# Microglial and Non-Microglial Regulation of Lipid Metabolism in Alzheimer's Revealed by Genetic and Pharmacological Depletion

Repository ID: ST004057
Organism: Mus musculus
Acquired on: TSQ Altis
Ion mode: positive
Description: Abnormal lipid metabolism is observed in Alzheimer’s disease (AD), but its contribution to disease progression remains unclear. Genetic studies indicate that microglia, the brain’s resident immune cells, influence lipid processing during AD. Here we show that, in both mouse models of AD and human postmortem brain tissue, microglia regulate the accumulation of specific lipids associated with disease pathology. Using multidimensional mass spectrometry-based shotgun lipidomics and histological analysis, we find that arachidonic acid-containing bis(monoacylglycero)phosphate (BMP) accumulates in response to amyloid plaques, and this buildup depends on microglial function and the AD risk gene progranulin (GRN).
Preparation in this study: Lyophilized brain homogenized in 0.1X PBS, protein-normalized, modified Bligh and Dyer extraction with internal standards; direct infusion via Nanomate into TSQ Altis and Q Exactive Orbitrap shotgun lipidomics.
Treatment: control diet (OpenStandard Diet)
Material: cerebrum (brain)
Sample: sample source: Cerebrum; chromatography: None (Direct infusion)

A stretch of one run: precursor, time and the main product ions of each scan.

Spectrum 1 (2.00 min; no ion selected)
<pre>
    931.3337 (I=10)
    928.4167 (I=15)
    889.5833 (I=8)
    888.7500 (I=10)
    846.3373 (I=16)
    843.5843 (I=16)
    834.5009 (I=16)
    822.2500 (I=9)
    819.7592 (I=34)
    818.5407 (I=13)
    817.7302 (I=10)
    796.1667 (I=10)
    767.2511 (I=11)
    766.5833 (I=11)
    739.9903 (I=18)
    738.6918 (I=66)
    737.5733 (I=100)
    736.6879 (I=27)
    735.7732 (I=28)
    726.7500 (I=8)
    706.5246 (I=18)
    699.1675 (I=15)
    686.6699 (I=19)
    653.4519 (I=85)
    641.9167 (I=10)
    640.8423 (I=17)
    610.9167 (I=15)
    608.5009 (I=8)
</pre>

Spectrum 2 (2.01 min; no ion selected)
<pre>
    979.4175 (I=8)
    952.6692 (I=13)
    931.8348 (I=20)
    929.0000 (I=37)
    917.7500 (I=7)
    908.5833 (I=13)
    889.8375 (I=19)
    872.7731 (I=8)
    870.5555 (I=31)
    860.3333 (I=8)
    855.2520 (I=9)
    824.5000 (I=10)
    819.7039 (I=21)
    818.9186 (I=29)
    795.9178 (I=18)
    768.0833 (I=6)
    748.5006 (I=39)
    741.8333 (I=26)
    739.9213 (I=23)
    738.6435 (I=37)
    737.5966 (I=100)
    736.5842 (I=12)
    735.5906 (I=22)
    710.5353 (I=6)
    700.7500 (I=13)
    655.5983 (I=9)
    654.6548 (I=45)
    653.6846 (I=80)
</pre>

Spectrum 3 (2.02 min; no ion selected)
<pre>
    897.6689 (I=7)
    896.7508 (I=15)
    895.3333 (I=5)
    877.5046 (I=11)
    854.6667 (I=7)
    848.8337 (I=12)
    829.4171 (I=5)
    820.0000 (I=14)
    817.9201 (I=7)
    784.7248 (I=23)
    766.0431 (I=21)
    755.6667 (I=9)
    740.5432 (I=7)
    738.7924 (I=28)
    737.5844 (I=100)
    736.6106 (I=6)
    735.8333 (I=8)
    719.9193 (I=21)
    708.0862 (I=12)
    655.5848 (I=21)
    654.4751 (I=17)
    653.4719 (I=55)
    652.3365 (I=10)
    634.0607 (I=10)
    621.3347 (I=11)
    615.9202 (I=5)
    608.5000 (I=9)
    601.7500 (I=14)
</pre>

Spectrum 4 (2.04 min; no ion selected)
<pre>
    926.8358 (I=15)
    913.6675 (I=14)
    899.7500 (I=9)
    886.7500 (I=10)
    883.6672 (I=10)
    881.5854 (I=8)
    861.4167 (I=11)
    849.4188 (I=13)
    848.5843 (I=14)
    826.5900 (I=9)
    823.0000 (I=7)
    819.8130 (I=18)
    804.6667 (I=10)
    796.3139 (I=33)
    785.4169 (I=8)
    771.2500 (I=14)
    765.6667 (I=6)
    750.5021 (I=16)
    738.6158 (I=48)
    737.6528 (I=100)
    736.9167 (I=6)
    735.8047 (I=35)
    711.6339 (I=18)
    704.4167 (I=13)
    696.1669 (I=23)
    654.5182 (I=35)
    653.6439 (I=74)
    646.5012 (I=20)
</pre>

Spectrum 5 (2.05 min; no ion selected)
<pre>
    939.0000 (I=19)
    911.4872 (I=8)
    910.5007 (I=29)
    891.7500 (I=5)
    889.0029 (I=30)
    887.7500 (I=10)
    874.9167 (I=8)
    862.5833 (I=6)
    826.6212 (I=7)
    825.4167 (I=13)
    824.6667 (I=7)
    820.9167 (I=11)
    819.6671 (I=26)
    796.5122 (I=32)
    776.5878 (I=14)
    767.8387 (I=34)
    765.8350 (I=18)
    739.7500 (I=19)
    738.5855 (I=30)
    737.6470 (I=100)
    736.8364 (I=13)
    674.1682 (I=20)
    654.5423 (I=57)
    653.4433 (I=100)
    652.5838 (I=15)
    646.5156 (I=9)
    642.3333 (I=17)
    640.0000 (I=6)
</pre>

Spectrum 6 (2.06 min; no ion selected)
<pre>
    993.8402 (I=11)
    981.4167 (I=12)
    980.0000 (I=10)
    949.6667 (I=8)
    935.9167 (I=8)
    931.6667 (I=7)
    918.5833 (I=12)
    912.0010 (I=52)
    908.7508 (I=14)
    908.0000 (I=30)
    889.9167 (I=8)
    859.9290 (I=9)
    845.7500 (I=19)
    827.6776 (I=9)
    826.6299 (I=15)
    824.3333 (I=24)
    823.5833 (I=11)
    820.7720 (I=45)
    813.7500 (I=6)
    740.0020 (I=54)
    738.8447 (I=62)
    737.6185 (I=99)
    713.4167 (I=13)
    709.4214 (I=25)
    676.6667 (I=13)
    675.3333 (I=35)
    654.5076 (I=100)
    653.5380 (I=99)
</pre>

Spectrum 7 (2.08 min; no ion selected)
<pre>
    738.6522 (I=31)
    737.8357 (I=4)
    653.7850 (I=100)
    602.5833 (I=10)
</pre>

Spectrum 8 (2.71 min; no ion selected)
<pre>
    898.8335 (I=4)
    876.5000 (I=3)
    871.7500 (I=4)
    863.7505 (I=5)
    839.5833 (I=4)
    835.3356 (I=9)
    820.8593 (I=12)
    819.8306 (I=8)
    815.2528 (I=4)
    807.5848 (I=4)
    806.2502 (I=3)
    796.8356 (I=4)
    795.9262 (I=8)
    793.6735 (I=5)
    765.7500 (I=4)
    761.6667 (I=7)
    752.5000 (I=4)
    738.5804 (I=24)
    737.6133 (I=100)
    736.7506 (I=9)
</pre>

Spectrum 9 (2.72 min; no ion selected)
<pre>
    827.7515 (I=4)
    822.6667 (I=6)
    819.8350 (I=8)
    818.4727 (I=8)
    797.1511 (I=14)
    796.1608 (I=13)
    774.7500 (I=6)
    767.7500 (I=4)
    766.8321 (I=4)
    765.5964 (I=11)
    762.9167 (I=3)
    743.2500 (I=4)
    739.8219 (I=11)
    738.6169 (I=35)
    737.5499 (I=100)
    736.7448 (I=14)
    728.1667 (I=5)
    711.6667 (I=3)
    709.6667 (I=3)
    702.5833 (I=10)
    679.8018 (I=16)
    678.4619 (I=7)
    675.1667 (I=4)
    659.3407 (I=21)
    654.5517 (I=10)
    653.6960 (I=76)
    652.5825 (I=14)
    635.2505 (I=4)
</pre>

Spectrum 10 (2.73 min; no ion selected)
<pre>
    913.4186 (I=20)
    852.5029 (I=4)
    847.5024 (I=14)
    841.8338 (I=4)
    824.6667 (I=4)
    822.6742 (I=4)
    820.7477 (I=9)
    819.7256 (I=17)
    796.6390 (I=13)
    785.7670 (I=5)
    740.5000 (I=4)
    739.4844 (I=9)
    738.6601 (I=31)
    737.5967 (I=100)
    736.7430 (I=31)
    735.6044 (I=27)
    710.5465 (I=13)
    709.5833 (I=7)
    706.7500 (I=9)
    672.2489 (I=4)
    665.6667 (I=4)
    654.3990 (I=36)
    653.6378 (I=26)
    652.7500 (I=6)
    642.3333 (I=11)
    627.5037 (I=11)
    611.8052 (I=15)
    602.5837 (I=12)
</pre>

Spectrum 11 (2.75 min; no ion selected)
<pre>
    954.7500 (I=5)
    920.7500 (I=6)
    900.7502 (I=10)
    899.5833 (I=4)
    894.2030 (I=5)
    821.8638 (I=4)
    820.4874 (I=13)
    819.6786 (I=12)
    816.3593 (I=6)
    796.0836 (I=4)
    793.7509 (I=5)
    784.5859 (I=4)
    765.8039 (I=7)
    762.0841 (I=4)
    746.4177 (I=8)
    739.6327 (I=16)
    738.6348 (I=25)
    737.6697 (I=100)
    736.7833 (I=11)
    736.2009 (I=9)
    735.4587 (I=24)
    733.6667 (I=4)
    710.7575 (I=14)
    709.6893 (I=14)
    694.5846 (I=4)
    654.4069 (I=26)
    653.6552 (I=39)
    652.6957 (I=11)
</pre>

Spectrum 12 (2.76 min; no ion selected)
<pre>
    878.8339 (I=15)
    871.1667 (I=3)
    845.6716 (I=8)
    828.5014 (I=9)
    820.9822 (I=3)
    819.6817 (I=4)
    817.7500 (I=5)
    807.5846 (I=7)
    795.6881 (I=7)
    793.2500 (I=4)
    791.6667 (I=6)
    789.9216 (I=4)
    768.0019 (I=4)
    765.7068 (I=13)
    739.9167 (I=6)
    738.6070 (I=21)
    737.6319 (I=100)
    736.6319 (I=21)
    735.5022 (I=7)
    731.3343 (I=6)
    713.1339 (I=16)
    710.7278 (I=4)
    676.4167 (I=4)
    674.2203 (I=3)
    653.5356 (I=63)
    652.6130 (I=22)
    635.1667 (I=3)
    629.4191 (I=4)
</pre>
